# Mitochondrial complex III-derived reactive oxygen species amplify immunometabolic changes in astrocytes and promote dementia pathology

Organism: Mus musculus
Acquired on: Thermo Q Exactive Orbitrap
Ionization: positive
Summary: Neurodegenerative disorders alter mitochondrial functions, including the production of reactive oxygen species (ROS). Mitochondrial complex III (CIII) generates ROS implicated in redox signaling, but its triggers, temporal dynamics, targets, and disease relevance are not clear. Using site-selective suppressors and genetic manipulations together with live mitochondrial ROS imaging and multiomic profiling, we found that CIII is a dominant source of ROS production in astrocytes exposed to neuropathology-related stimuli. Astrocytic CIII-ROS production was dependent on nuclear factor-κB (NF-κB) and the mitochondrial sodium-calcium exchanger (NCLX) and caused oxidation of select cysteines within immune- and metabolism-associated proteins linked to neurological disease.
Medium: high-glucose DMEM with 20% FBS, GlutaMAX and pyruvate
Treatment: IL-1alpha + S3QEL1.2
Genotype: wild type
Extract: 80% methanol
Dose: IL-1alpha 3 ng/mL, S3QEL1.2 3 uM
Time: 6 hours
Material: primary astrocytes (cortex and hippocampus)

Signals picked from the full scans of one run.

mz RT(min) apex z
164.008 12.71 2.7e4 -
993.505 12.73 1.5e5 -
706.982 12.73 5.7e4 -
181.014 12.73 3.9e4 -
307.083 12.73 3.3e4 -
444.864 12.73 3.0e4 -
175.144 12.75 3.2e5 1
324.128 12.75 3.1e5 1
993.305 12.75 1.2e5 -
262.139 12.75 5.0e4 -
323.078 12.75 4.7e4 -
414.895 12.75 4.6e4 -
306.118 12.75 4.4e4 -
292.126 12.75 4.3e4 -
308.109 12.75 3.3e4 -
283.018 12.77 1.9e5 -
313.111 12.77 1.6e5 -
993.706 12.77 1.6e5 -
454.816 12.77 8.9e4 -
994.106 12.77 7.3e4 -
560.949 12.79 3.4e4 -
261.037 12.81 3.0e5 1
145.097 12.81 5.9e4 -
290.145 12.81 5.6e4 -
557.860 12.81 5.4e4 -
539.837 12.81 4.3e4 -
436.865 12.83 1.7e5 -
536.820 12.83 4.9e4 -
333.086 12.83 3.8e4 -
709.791 12.83 3.4e4 -
671.796 12.83 3.4e4 -
540.833 12.85 1.5e5 -
437.133 12.85 1.5e5 1
183.974 12.85 1.5e5 -
379.915 12.85 6.9e4 -
676.752 12.85 4.6e4 -
680.722 12.85 4.5e4 -
219.005 12.85 4.3e4 -
306.129 12.85 3.6e4 -
778.699 12.85 3.1e4 -
